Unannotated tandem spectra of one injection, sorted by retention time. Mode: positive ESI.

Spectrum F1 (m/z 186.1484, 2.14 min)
102.056 -- 14,
109.029 -- 14,
131.076 -- 9,
139.043 -- 13,
153.059 -- 14,
154.061 -- 15,
167.073 -- 12,
168.130 -- 12,
171.052 -- 8,
186.146 -- 100

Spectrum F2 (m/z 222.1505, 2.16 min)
138.040 -- 8,
163.058 -- 9,
180.793 -- 4,
205.086 -- 6,
205.115 -- 12,
214.884 -- 2,
222.148 -- 100

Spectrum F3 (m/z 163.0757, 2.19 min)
105.033 -- 25,
106.041 -- 8,
135.082 -- 8,
147.101 -- 5,
163.078 -- 100

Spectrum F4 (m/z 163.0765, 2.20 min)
105.000 -- 6,
105.034 -- 32,
107.069 -- 14,
163.078 -- 100

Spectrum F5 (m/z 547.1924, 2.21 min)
163.077 -- 3,
232.155 -- 6,
233.075 -- 12,
236.152 -- 3,
237.102 -- 3,
260.148 -- 6,
262.159 -- 6,
325.091 -- 3,
337.103 -- 100,
338.031 -- 3,
338.054 -- 3,
338.111 -- 18,
365.133 -- 3,
504.447 -- 3

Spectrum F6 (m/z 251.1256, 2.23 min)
169.063 -- 17,
185.069 -- 22,
193.117 -- 19,
206.096 -- 15,
206.152 -- 18,
211.124 -- 19,
213.057 -- 16,
214.074 -- 22,
216.025 -- 16,
222.107 -- 19,
223.086 -- 19,
225.067 -- 18,
233.090 -- 16,
251.122 -- 100

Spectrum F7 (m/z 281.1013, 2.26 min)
126.995 -- 31,
165.092 -- 29,
169.092 -- 31,
185.079 -- 60,
185.155 -- 39,
222.089 -- 32,
234.037 -- 35,
236.078 -- 33,
259.076 -- 33,
263.073 -- 30,
264.090 -- 42,
264.230 -- 45,
265.129 -- 31,
281.104 -- 100

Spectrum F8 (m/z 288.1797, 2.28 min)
86.016 -- 6,
138.985 -- 6,
139.047 -- 6,
167.084 -- 6,
205.148 -- 6,
224.172 -- 7,
225.159 -- 7,
242.172 -- 54,
243.176 -- 6,
244.175 -- 7,
251.127 -- 15,
251.167 -- 7,
253.114 -- 7,
288.177 -- 100

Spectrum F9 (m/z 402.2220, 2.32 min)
157.083 -- 4,
158.098 -- 4,
174.055 -- 4,
200.072 -- 5,
200.104 -- 29,
207.141 -- 5,
225.140 -- 11,
233.075 -- 6,
269.141 -- 4,
287.149 -- 5,
336.147 -- 4,
344.044 -- 4,
383.307 -- 4,
402.225 -- 100

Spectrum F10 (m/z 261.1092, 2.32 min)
86.058 -- 6,
100.037 -- 5,
126.115 -- 5,
146.041 -- 11,
166.124 -- 7,
184.133 -- 14,
198.146 -- 8,
200.125 -- 6,
200.162 -- 5,
214.144 -- 5,
239.066 -- 5,
242.166 -- 9,
244.151 -- 11,
261.109 -- 100

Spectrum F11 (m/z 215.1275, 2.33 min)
102.058 -- 42,
105.072 -- 30,
106.072 -- 19,
135.081 -- 30,
141.126 -- 20,
163.082 -- 24,
169.131 -- 23,
170.086 -- 21,
170.119 -- 37,
170.155 -- 58,
180.115 -- 21,
185.024 -- 29,
198.148 -- 27,
215.125 -- 100

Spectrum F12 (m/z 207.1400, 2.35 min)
85.023 -- 35,
99.044 -- 39,
100.033 -- 58,
105.028 -- 29,
105.036 -- 33,
113.064 -- 45,
118.035 -- 24,
130.059 -- 45,
146.097 -- 25,
147.105 -- 25,
165.109 -- 23,
189.109 -- 40,
205.235 -- 11,
207.138 -- 100

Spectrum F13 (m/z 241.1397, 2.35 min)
99.049 -- 10,
156.978 -- 7,
169.067 -- 8,
179.152 -- 8,
180.076 -- 9,
181.111 -- 8,
189.149 -- 11,
200.200 -- 7,
207.097 -- 8,
211.013 -- 8,
223.078 -- 7,
223.154 -- 11,
225.116 -- 10,
241.142 -- 100

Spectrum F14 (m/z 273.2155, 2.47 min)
86.096 -- 19,
114.063 -- 30,
133.106 -- 18,
149.061 -- 23,
154.132 -- 20,
160.058 -- 25,
187.099 -- 17,
236.049 -- 18,
237.197 -- 18,
255.143 -- 27,
256.165 -- 20,
256.192 -- 23,
260.133 -- 17,
273.217 -- 100

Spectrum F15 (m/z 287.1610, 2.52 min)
92.041 -- 25,
95.091 -- 19,
102.055 -- 36,
159.073 -- 22,
170.091 -- 25,
170.114 -- 22,
172.063 -- 48,
184.154 -- 34,
212.174 -- 20,
242.174 -- 26,
251.181 -- 19,
252.131 -- 23,
285.151 -- 28,
287.159 -- 100

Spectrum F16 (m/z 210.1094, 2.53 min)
101.059 -- 3,
105.034 -- 11,
105.067 -- 3,
119.076 -- 2,
119.088 -- 3,
127.079 -- 2,
147.078 -- 3,
149.035 -- 5,
149.060 -- 23,
150.059 -- 2,
151.103 -- 2,
164.034 -- 2,
165.089 -- 4,
210.109 -- 100

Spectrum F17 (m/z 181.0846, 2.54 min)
93.064 -- 16,
99.038 -- 9,
115.111 -- 9,
123.040 -- 11,
137.050 -- 6,
139.080 -- 17,
139.993 -- 14,
149.089 -- 12,
159.966 -- 10,
165.087 -- 14,
172.057 -- 9,
181.081 -- 100

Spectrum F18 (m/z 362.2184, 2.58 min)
105.039 -- 18,
130.094 -- 13,
163.073 -- 75,
164.079 -- 26,
174.080 -- 17,
238.193 -- 18,
284.169 -- 13,
302.193 -- 19,
326.192 -- 13,
343.167 -- 16,
344.258 -- 18,
360.211 -- 35,
360.238 -- 26,
362.221 -- 100

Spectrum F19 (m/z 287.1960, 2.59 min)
123.083 -- 18,
138.099 -- 21,
151.074 -- 20,
153.064 -- 19,
170.157 -- 18,
172.059 -- 39,
174.078 -- 31,
185.131 -- 20,
212.155 -- 23,
242.177 -- 25,
247.093 -- 20,
259.078 -- 22,
271.193 -- 18,
287.197 -- 100

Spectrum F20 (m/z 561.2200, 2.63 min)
195.034 -- 6,
213.043 -- 11,
231.054 -- 18,
249.066 -- 24,
250.073 -- 5,
337.098 -- 2,
385.137 -- 2,
387.025 -- 2,
387.133 -- 100,
388.135 -- 18,
389.136 -- 4,
405.140 -- 5

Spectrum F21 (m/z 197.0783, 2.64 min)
79.050 -- 1,
81.053 -- 1,
91.058 -- 1,
99.075 -- 1,
133.098 -- 1,
135.082 -- 1,
137.062 -- 1,
137.081 -- 1,
158.085 -- 1,
161.088 -- 1,
179.128 -- 1,
180.095 -- 1,
189.077 -- 1,
197.078 -- 100

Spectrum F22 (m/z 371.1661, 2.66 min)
86.097 -- 11,
149.065 -- 14,
168.077 -- 16,
168.111 -- 11,
177.115 -- 11,
195.151 -- 12,
196.095 -- 100,
197.079 -- 48,
209.107 -- 11,
353.170 -- 15,
369.166 -- 27,
369.204 -- 11,
369.232 -- 23,
369.306 -- 12

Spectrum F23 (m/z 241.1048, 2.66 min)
107.087 -- 69,
128.111 -- 67,
142.094 -- 69,
163.084 -- 69,
165.092 -- 78,
175.009 -- 75,
177.090 -- 67,
179.079 -- 100,
194.166 -- 69,
221.029 -- 72,
223.092 -- 82,
223.135 -- 76,
231.062 -- 78,
239.130 -- 78

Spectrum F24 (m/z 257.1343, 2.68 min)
95.081 -- 17,
105.025 -- 21,
159.099 -- 24,
163.079 -- 38,
167.039 -- 19,
205.077 -- 15,
233.048 -- 23,
236.206 -- 18,
237.008 -- 20,
238.169 -- 17,
249.027 -- 16,
251.049 -- 17,
255.117 -- 15,
257.134 -- 100

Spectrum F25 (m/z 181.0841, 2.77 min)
91.052 -- 5,
97.968 -- 3,
162.138 -- 7,
165.086 -- 2,
166.036 -- 3,
171.039 -- 3,
181.082 -- 100

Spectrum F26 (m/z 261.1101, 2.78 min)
95.084 -- 12,
97.104 -- 10,
107.071 -- 7,
121.089 -- 8,
133.084 -- 8,
191.114 -- 7,
207.138 -- 15,
209.113 -- 14,
225.118 -- 18,
226.108 -- 7,
227.127 -- 12,
243.113 -- 28,
245.138 -- 19,
261.108 -- 100

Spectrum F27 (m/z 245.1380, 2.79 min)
93.062 -- 48,
93.074 -- 53,
127.114 -- 47,
130.092 -- 28,
153.098 -- 30,
163.103 -- 60,
182.114 -- 33,
191.108 -- 48,
209.155 -- 100,
210.104 -- 36,
226.150 -- 37,
227.139 -- 59,
227.156 -- 50,
229.173 -- 36

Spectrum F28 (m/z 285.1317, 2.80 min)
88.028 -- 39,
105.038 -- 35,
113.086 -- 36,
139.113 -- 41,
172.129 -- 55,
225.149 -- 38,
237.133 -- 36,
237.168 -- 44,
241.180 -- 39,
265.257 -- 40,
266.135 -- 35,
267.128 -- 66,
267.169 -- 35,
283.153 -- 100

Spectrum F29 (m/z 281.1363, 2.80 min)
99.044 -- 18,
108.080 -- 17,
139.115 -- 18,
153.133 -- 20,
165.092 -- 24,
166.068 -- 18,
185.160 -- 17,
191.153 -- 21,
195.103 -- 19,
223.110 -- 20,
234.116 -- 20,
263.085 -- 19,
265.150 -- 25,
281.133 -- 100

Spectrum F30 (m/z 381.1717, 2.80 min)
137.052 -- 16,
165.085 -- 17,
193.082 -- 15,
211.143 -- 16,
223.105 -- 16,
233.107 -- 20,
237.130 -- 14,
346.143 -- 22,
362.176 -- 14,
363.135 -- 36,
363.164 -- 31,
379.171 -- 14,
379.194 -- 17,
381.175 -- 100

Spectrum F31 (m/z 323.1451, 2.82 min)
123.045 -- 12,
130.086 -- 12,
143.105 -- 12,
167.071 -- 13,
182.991 -- 15,
209.160 -- 14,
235.128 -- 14,
257.062 -- 11,
277.191 -- 10,
278.089 -- 11,
304.147 -- 12,
305.186 -- 11,
321.160 -- 12,
323.145 -- 100

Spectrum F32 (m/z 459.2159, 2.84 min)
123.103 -- 6,
137.097 -- 6,
181.052 -- 15,
233.035 -- 9,
233.077 -- 8,
241.104 -- 100,
242.106 -- 12,
247.137 -- 7,
252.128 -- 11,
275.126 -- 7,
293.133 -- 6,
430.067 -- 5,
445.181 -- 7,
457.269 -- 9

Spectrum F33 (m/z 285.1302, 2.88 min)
101.059 -- 6,
112.087 -- 11,
114.051 -- 7,
139.051 -- 7,
183.098 -- 7,
198.075 -- 6,
209.076 -- 5,
213.087 -- 5,
223.126 -- 5,
231.177 -- 5,
232.093 -- 5,
283.129 -- 9,
283.213 -- 5,
285.134 -- 100

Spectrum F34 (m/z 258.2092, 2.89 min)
95.048 -- 9,
105.037 -- 17,
181.124 -- 10,
186.102 -- 11,
196.129 -- 9,
213.197 -- 30,
221.202 -- 11,
231.138 -- 9,
239.139 -- 16,
239.180 -- 13,
239.211 -- 24,
240.126 -- 14,
242.125 -- 16,
258.210 -- 100

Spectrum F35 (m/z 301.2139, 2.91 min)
142.091 -- 13,
165.091 -- 9,
175.118 -- 9,
185.111 -- 9,
188.092 -- 24,
240.194 -- 9,
258.208 -- 11,
259.081 -- 13,
263.168 -- 10,
266.147 -- 18,
283.124 -- 12,
284.140 -- 10,
285.160 -- 9,
301.214 -- 100

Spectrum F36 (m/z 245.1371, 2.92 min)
95.077 -- 40,
111.052 -- 47,
123.060 -- 39,
130.085 -- 87,
171.106 -- 35,
189.116 -- 37,
195.094 -- 44,
198.175 -- 36,
219.086 -- 53,
226.109 -- 77,
226.148 -- 88,
227.120 -- 100,
228.111 -- 41,
237.111 -- 40

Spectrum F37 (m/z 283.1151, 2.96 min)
113.131 -- 7,
123.042 -- 8,
137.050 -- 8,
149.136 -- 7,
195.100 -- 9,
214.185 -- 6,
223.139 -- 7,
239.110 -- 7,
265.144 -- 11,
265.252 -- 28,
266.123 -- 8,
281.098 -- 26,
281.126 -- 7,
283.111 -- 100

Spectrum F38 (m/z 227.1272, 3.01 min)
109.089 -- 23,
113.096 -- 30,
121.104 -- 23,
125.081 -- 24,
130.056 -- 23,
161.096 -- 27,
170.081 -- 21,
173.111 -- 23,
178.112 -- 28,
183.110 -- 35,
191.142 -- 36,
209.150 -- 100,
211.101 -- 42,
227.131 -- 56

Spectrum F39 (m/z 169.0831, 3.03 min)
91.051 -- 8,
95.063 -- 8,
107.050 -- 8,
107.078 -- 8,
109.065 -- 7,
109.102 -- 9,
123.081 -- 7,
123.113 -- 6,
126.033 -- 10,
142.122 -- 8,
148.144 -- 7,
151.090 -- 10,
151.110 -- 15,
169.081 -- 100

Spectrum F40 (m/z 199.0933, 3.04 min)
91.053 -- 30,
106.075 -- 24,
107.085 -- 30,
125.094 -- 22,
140.038 -- 49,
142.129 -- 25,
142.161 -- 31,
154.126 -- 27,
162.098 -- 26,
170.122 -- 18,
181.052 -- 20,
181.089 -- 33,
182.130 -- 31,
199.095 -- 100

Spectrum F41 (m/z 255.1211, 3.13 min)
86.097 -- 7,
123.080 -- 8,
141.082 -- 8,
144.070 -- 7,
167.134 -- 10,
179.105 -- 7,
213.068 -- 9,
219.192 -- 9,
221.157 -- 14,
223.098 -- 8,
238.139 -- 14,
238.163 -- 8,
240.121 -- 7,
255.119 -- 100

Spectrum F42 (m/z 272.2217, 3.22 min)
93.070 -- 66,
132.100 -- 53,
139.080 -- 64,
146.111 -- 59,
149.050 -- 54,
153.089 -- 51,
156.121 -- 51,
184.132 -- 100,
213.110 -- 61,
221.076 -- 58,
226.142 -- 100,
237.141 -- 60,
254.217 -- 68,
256.202 -- 74

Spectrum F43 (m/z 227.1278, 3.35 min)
105.034 -- 46,
105.073 -- 13,
125.033 -- 14,
149.059 -- 100,
150.071 -- 13,
181.119 -- 23,
186.169 -- 12,
189.115 -- 50,
191.073 -- 17,
191.106 -- 46,
209.121 -- 33,
211.101 -- 50,
211.141 -- 16,
212.068 -- 12

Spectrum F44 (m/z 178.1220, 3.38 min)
97.029 -- 10,
97.995 -- 10,
105.030 -- 2,
105.069 -- 30,
117.074 -- 9,
117.095 -- 8,
121.014 -- 8,
122.094 -- 17,
161.098 -- 5,
163.108 -- 6,
170.090 -- 7,
178.119 -- 100

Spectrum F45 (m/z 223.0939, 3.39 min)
93.041 -- 9,
113.032 -- 12,
120.084 -- 8,
138.093 -- 10,
152.086 -- 11,
170.993 -- 9,
173.135 -- 8,
187.136 -- 10,
194.059 -- 11,
205.122 -- 8,
207.102 -- 10,
207.140 -- 10,
218.097 -- 12,
223.092 -- 100

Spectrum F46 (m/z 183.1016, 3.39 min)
93.073 -- 79,
95.086 -- 34,
97.042 -- 34,
106.033 -- 64,
123.071 -- 52,
124.086 -- 47,
125.052 -- 52,
137.100 -- 100,
148.118 -- 33,
159.953 -- 44,
165.096 -- 76,
165.119 -- 53,
166.044 -- 47,
167.080 -- 36

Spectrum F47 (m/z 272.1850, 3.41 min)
100.071 -- 8,
112.081 -- 4,
130.065 -- 4,
149.061 -- 5,
155.105 -- 5,
172.132 -- 8,
184.097 -- 4,
189.112 -- 4,
191.060 -- 5,
211.133 -- 5,
224.069 -- 5,
254.142 -- 5,
255.150 -- 4,
272.184 -- 100

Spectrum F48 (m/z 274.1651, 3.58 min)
95.069 -- 13,
105.022 -- 13,
121.098 -- 14,
128.069 -- 13,
157.087 -- 13,
185.099 -- 15,
195.181 -- 11,
200.112 -- 12,
200.165 -- 12,
205.126 -- 11,
213.152 -- 13,
255.167 -- 16,
272.151 -- 21,
274.166 -- 100

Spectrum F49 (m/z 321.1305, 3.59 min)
81.024 -- 7,
94.057 -- 6,
99.085 -- 6,
143.117 -- 6,
171.081 -- 7,
207.130 -- 9,
215.028 -- 6,
221.077 -- 9,
241.159 -- 7,
284.219 -- 6,
288.203 -- 8,
303.178 -- 6,
319.233 -- 12,
321.135 -- 100

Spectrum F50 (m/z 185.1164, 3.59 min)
85.027 -- 12,
85.070 -- 13,
99.068 -- 21,
105.029 -- 9,
111.047 -- 9,
112.010 -- 8,
121.095 -- 10,
156.981 -- 11,
163.090 -- 9,
164.120 -- 9,
166.117 -- 10,
168.140 -- 10,
181.125 -- 8,
185.113 -- 100

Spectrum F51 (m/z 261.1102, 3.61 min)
143.105 -- 39,
144.080 -- 46,
150.088 -- 37,
173.128 -- 47,
182.183 -- 47,
189.101 -- 54,
203.137 -- 49,
209.164 -- 75,
215.127 -- 100,
216.113 -- 36,
216.134 -- 49,
227.178 -- 40,
244.119 -- 36,
247.049 -- 45

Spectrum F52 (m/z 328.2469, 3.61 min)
95.084 -- 20,
166.120 -- 19,
175.109 -- 17,
186.146 -- 16,
211.131 -- 37,
273.192 -- 17,
293.203 -- 38,
309.197 -- 21,
309.222 -- 26,
310.236 -- 50,
311.211 -- 27,
326.181 -- 21,
326.231 -- 17,
328.243 -- 100

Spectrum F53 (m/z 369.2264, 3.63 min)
99.045 -- 7,
166.062 -- 7,
172.136 -- 7,
214.110 -- 6,
225.066 -- 6,
349.184 -- 6,
349.203 -- 6,
349.253 -- 6,
350.198 -- 6,
352.255 -- 7,
367.151 -- 23,
367.211 -- 73,
367.259 -- 20,
369.226 -- 100

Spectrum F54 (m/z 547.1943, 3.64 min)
233.078 -- 15,
234.078 -- 6,
263.126 -- 2,
267.165 -- 2,
279.158 -- 3,
315.084 -- 2,
319.153 -- 2,
335.182 -- 4,
336.182 -- 3,
337.023 -- 5,
337.105 -- 100,
338.111 -- 17,
545.245 -- 2

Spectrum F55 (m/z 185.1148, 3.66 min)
97.069 -- 24,
125.069 -- 19,
139.100 -- 14,
139.120 -- 25,
149.097 -- 27,
150.095 -- 19,
154.055 -- 19,
163.129 -- 27,
166.116 -- 20,
167.105 -- 18,
167.146 -- 32,
168.105 -- 58,
181.123 -- 15,
185.115 -- 100

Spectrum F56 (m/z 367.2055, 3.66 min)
129.091 -- 3,
149.064 -- 2,
183.105 -- 3,
197.110 -- 3,
209.099 -- 3,
224.098 -- 2,
265.109 -- 2,
320.170 -- 3,
349.188 -- 3,
351.273 -- 3,
365.047 -- 3,
365.136 -- 100,
365.197 -- 15,
365.244 -- 10

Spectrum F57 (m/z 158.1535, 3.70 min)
88.064 -- 8,
88.075 -- 8,
95.087 -- 7,
105.029 -- 4,
111.119 -- 8,
123.110 -- 6,
158.151 -- 100

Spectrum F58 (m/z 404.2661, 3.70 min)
118.043 -- 18,
118.050 -- 17,
163.070 -- 9,
173.095 -- 8,
198.147 -- 8,
200.168 -- 17,
207.066 -- 9,
214.145 -- 8,
218.168 -- 9,
221.111 -- 12,
233.071 -- 25,
402.243 -- 21,
402.285 -- 17,
404.262 -- 100

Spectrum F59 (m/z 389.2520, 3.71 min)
184.136 -- 8,
186.152 -- 5,
189.113 -- 4,
217.080 -- 6,
221.105 -- 5,
227.128 -- 5,
233.076 -- 6,
319.091 -- 4,
369.126 -- 5,
369.188 -- 6,
370.249 -- 12,
372.184 -- 4,
387.234 -- 18,
389.251 -- 100

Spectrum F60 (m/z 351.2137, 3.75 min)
127.116 -- 1,
143.097 -- 1,
226.037 -- 1,
269.221 -- 1,
289.100 -- 1,
291.150 -- 2,
315.204 -- 1,
317.178 -- 2,
331.193 -- 1,
332.211 -- 1,
333.225 -- 3,
349.181 -- 11,
349.266 -- 1,
351.212 -- 100

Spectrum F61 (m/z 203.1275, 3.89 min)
83.086 -- 26,
86.097 -- 44,
97.097 -- 82,
107.088 -- 53,
125.069 -- 72,
125.094 -- 100,
144.141 -- 35,
157.122 -- 50,
175.085 -- 37,
184.183 -- 50,
185.097 -- 42,
185.117 -- 41,
189.117 -- 45

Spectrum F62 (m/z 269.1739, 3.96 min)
92.052 -- 45,
93.067 -- 43,
95.053 -- 47,
97.062 -- 46,
131.090 -- 39,
140.031 -- 45,
149.097 -- 43,
150.094 -- 42,
159.119 -- 42,
161.125 -- 48,
177.131 -- 100,
179.132 -- 62,
210.133 -- 44,
253.169 -- 42

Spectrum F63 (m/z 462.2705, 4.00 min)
118.054 -- 23,
128.110 -- 22,
137.047 -- 25,
174.110 -- 100,
258.172 -- 15,
261.106 -- 48,
262.112 -- 16,
293.208 -- 31,
295.216 -- 15,
445.274 -- 25,
460.242 -- 22,
460.283 -- 28,
460.327 -- 67,
462.268 -- 67

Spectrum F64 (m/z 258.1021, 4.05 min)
105.032 -- 39,
163.074 -- 100,
164.075 -- 77,
165.047 -- 17,
175.009 -- 19,
179.004 -- 28,
197.002 -- 30,
209.075 -- 25,
215.010 -- 19,
216.023 -- 21,
223.163 -- 31,
239.164 -- 34,
240.126 -- 76,
240.162 -- 57

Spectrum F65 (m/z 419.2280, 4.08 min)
155.112 -- 26,
163.074 -- 55,
170.150 -- 24,
180.138 -- 34,
206.114 -- 27,
213.110 -- 100,
231.119 -- 43,
232.135 -- 24,
239.123 -- 31,
245.137 -- 82,
261.113 -- 46,
401.214 -- 50,
402.222 -- 50,
417.294 -- 58

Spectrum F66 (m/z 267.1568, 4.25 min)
105.032 -- 11,
128.949 -- 9,
133.106 -- 10,
151.058 -- 10,
164.116 -- 9,
167.122 -- 11,
168.100 -- 8,
169.135 -- 8,
189.108 -- 8,
233.191 -- 12,
249.169 -- 8,
249.193 -- 15,
251.199 -- 48,
267.153 -- 100

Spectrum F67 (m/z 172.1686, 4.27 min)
91.061 -- 5,
93.072 -- 8,
99.046 -- 6,
109.106 -- 11,
111.077 -- 6,
111.118 -- 9,
113.090 -- 6,
116.088 -- 5,
117.112 -- 6,
144.142 -- 7,
153.125 -- 7,
155.109 -- 6,
167.057 -- 4,
172.167 -- 100

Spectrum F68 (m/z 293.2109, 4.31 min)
95.047 -- 12,
106.078 -- 12,
111.082 -- 22,
119.088 -- 12,
133.103 -- 18,
151.114 -- 13,
161.133 -- 12,
163.108 -- 19,
175.095 -- 18,
274.174 -- 15,
275.197 -- 21,
276.216 -- 17,
277.216 -- 80,
293.207 -- 100

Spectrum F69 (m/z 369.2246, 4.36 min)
195.097 -- 3,
209.115 -- 18,
251.128 -- 4,
254.131 -- 5,
277.213 -- 4,
281.134 -- 19,
282.140 -- 3,
293.210 -- 3,
309.166 -- 3,
311.219 -- 3,
323.176 -- 2,
335.230 -- 3,
367.206 -- 42,
369.223 -- 100

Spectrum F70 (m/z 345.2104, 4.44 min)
105.034 -- 34,
163.075 -- 100,
164.078 -- 31,
189.111 -- 18,
193.120 -- 14,
211.133 -- 41,
261.187 -- 29,
279.204 -- 25,
293.210 -- 31,
311.218 -- 23,
325.198 -- 39,
326.206 -- 13,
327.193 -- 31,
343.272 -- 15

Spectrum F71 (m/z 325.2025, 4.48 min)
163.112 -- 53,
172.131 -- 62,
177.130 -- 63,
193.115 -- 41,
195.137 -- 42,
209.119 -- 40,
291.194 -- 100,
293.214 -- 80,
305.219 -- 76,
307.184 -- 72,
308.174 -- 50,
309.205 -- 84,
323.184 -- 64,
323.267 -- 89

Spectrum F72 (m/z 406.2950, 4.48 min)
181.099 -- 4,
212.112 -- 4,
229.147 -- 4,
274.195 -- 4,
274.218 -- 10,
275.226 -- 5,
276.229 -- 4,
293.216 -- 8,
300.129 -- 4,
307.202 -- 4,
388.281 -- 17,
390.285 -- 4,
404.307 -- 10,
406.294 -- 100

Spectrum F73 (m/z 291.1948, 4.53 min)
93.071 -- 18,
119.087 -- 26,
137.101 -- 22,
153.090 -- 14,
175.116 -- 22,
175.151 -- 13,
183.074 -- 15,
183.100 -- 29,
257.195 -- 22,
271.224 -- 14,
273.182 -- 36,
275.204 -- 100,
289.132 -- 41,
291.192 -- 71

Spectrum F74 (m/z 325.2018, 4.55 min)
109.098 -- 24,
167.097 -- 34,
179.108 -- 25,
211.132 -- 22,
223.130 -- 29,
279.203 -- 45,
289.183 -- 31,
289.204 -- 27,
290.184 -- 26,
291.185 -- 45,
307.200 -- 27,
323.234 -- 33,
323.279 -- 47,
325.206 -- 100

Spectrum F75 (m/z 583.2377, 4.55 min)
201.100 -- 9,
228.135 -- 9,
261.116 -- 9,
337.102 -- 15,
347.186 -- 12,
403.177 -- 13,
463.194 -- 16,
523.215 -- 21,
524.206 -- 10,
580.346 -- 16,
581.218 -- 10,
581.278 -- 12,
581.376 -- 16,
583.234 -- 100

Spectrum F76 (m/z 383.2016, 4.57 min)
181.080 -- 6,
193.125 -- 7,
196.169 -- 8,
225.102 -- 8,
226.144 -- 6,
240.202 -- 9,
275.201 -- 10,
363.190 -- 8,
363.222 -- 16,
366.147 -- 7,
366.175 -- 9,
381.189 -- 23,
381.227 -- 44,
383.207 -- 100

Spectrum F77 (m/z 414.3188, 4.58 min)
193.124 -- 10,
195.134 -- 9,
222.145 -- 8,
227.129 -- 13,
242.212 -- 34,
256.153 -- 50,
257.147 -- 10,
258.169 -- 97,
259.168 -- 9,
394.263 -- 9,
412.262 -- 20,
412.298 -- 16,
412.347 -- 9,
414.316 -- 100

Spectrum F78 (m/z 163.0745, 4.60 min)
95.042 -- 8,
105.036 -- 36,
107.072 -- 6,
163.073 -- 100

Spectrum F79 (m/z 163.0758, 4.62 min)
105.033 -- 35,
123.042 -- 5,
145.021 -- 7,
163.072 -- 100

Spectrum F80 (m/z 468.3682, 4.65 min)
128.142 -- 11,
167.078 -- 10,
167.100 -- 13,
172.128 -- 13,
233.067 -- 11,
261.106 -- 38,
282.227 -- 17,
283.250 -- 11,
307.169 -- 12,
320.180 -- 12,
466.236 -- 27,
466.307 -- 28,
466.352 -- 12,
468.365 -- 100

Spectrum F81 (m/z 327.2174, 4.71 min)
105.063 -- 55,
125.094 -- 46,
127.113 -- 47,
193.122 -- 47,
209.113 -- 55,
214.188 -- 61,
289.189 -- 54,
291.196 -- 81,
292.205 -- 45,
307.195 -- 100,
308.220 -- 60,
309.209 -- 78,
311.223 -- 44,
325.201 -- 66

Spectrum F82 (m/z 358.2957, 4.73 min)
151.075 -- 3,
163.076 -- 7,
187.096 -- 3,
197.118 -- 5,
215.119 -- 5,
222.113 -- 12,
223.107 -- 3,
225.111 -- 3,
247.227 -- 3,
277.215 -- 3,
339.192 -- 3,
356.242 -- 6,
356.320 -- 7,
358.295 -- 100

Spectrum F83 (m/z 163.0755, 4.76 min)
105.017 -- 12,
105.035 -- 63,
106.033 -- 20,
126.099 -- 18,
163.073 -- 100

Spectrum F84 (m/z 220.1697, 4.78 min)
105.069 -- 16,
113.965 -- 7,
122.072 -- 6,
187.072 -- 11,
220.173 -- 100

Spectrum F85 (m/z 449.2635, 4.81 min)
121.033 -- 10,
176.102 -- 6,
189.112 -- 9,
277.213 -- 6,
295.225 -- 7,
431.219 -- 12,
431.250 -- 18,
432.251 -- 8,
433.258 -- 6,
434.303 -- 5,
447.175 -- 6,
447.258 -- 16,
447.336 -- 7,
449.263 -- 100

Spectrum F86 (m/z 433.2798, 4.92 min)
107.089 -- 4,
111.086 -- 4,
136.061 -- 10,
137.046 -- 59,
138.045 -- 6,
151.088 -- 4,
217.128 -- 4,
233.225 -- 4,
279.232 -- 3,
370.251 -- 4,
415.274 -- 11,
416.268 -- 5,
431.231 -- 9,
433.277 -- 100

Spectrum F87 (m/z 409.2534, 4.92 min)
130.054 -- 3,
183.098 -- 2,
202.127 -- 3,
222.105 -- 2,
240.195 -- 3,
287.220 -- 2,
293.189 -- 3,
297.219 -- 3,
311.226 -- 4,
407.202 -- 11,
407.246 -- 6,
407.282 -- 3,
407.328 -- 3,
409.254 -- 100

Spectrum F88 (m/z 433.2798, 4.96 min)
137.005 -- 3,
137.046 -- 31,
138.050 -- 3,
195.108 -- 2,
227.126 -- 2,
229.140 -- 2,
279.226 -- 2,
413.274 -- 2,
415.227 -- 4,
415.272 -- 16,
416.246 -- 2,
416.277 -- 5,
431.321 -- 3,
433.280 -- 100

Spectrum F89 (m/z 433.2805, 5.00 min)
122.099 -- 5,
137.004 -- 5,
137.045 -- 33,
165.001 -- 5,
298.173 -- 5,
311.202 -- 5,
414.291 -- 5,
415.254 -- 18,
416.239 -- 8,
422.785 -- 5,
431.205 -- 11,
431.245 -- 5,
431.281 -- 14,
433.281 -- 100

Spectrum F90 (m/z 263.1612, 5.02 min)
93.069 -- 10,
105.069 -- 11,
109.104 -- 10,
113.092 -- 13,
141.101 -- 14,
141.130 -- 10,
227.051 -- 13,
243.224 -- 12,
245.199 -- 15,
247.145 -- 10,
247.209 -- 12,
261.116 -- 38,
261.218 -- 30,
263.158 -- 100

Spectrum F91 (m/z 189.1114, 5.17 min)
95.083 -- 16,
107.079 -- 56,
120.085 -- 45,
125.093 -- 74,
161.137 -- 64,
170.124 -- 31,
171.107 -- 100,
173.171 -- 39

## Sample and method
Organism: Homo sapiens
Instrument: maXis
This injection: material: skin swab; treatment: decomposition of donor body outdoors; method: reverse phase C18, positive ESI, maXis II; extract: 80% methanol; clinical group: deceased
Study: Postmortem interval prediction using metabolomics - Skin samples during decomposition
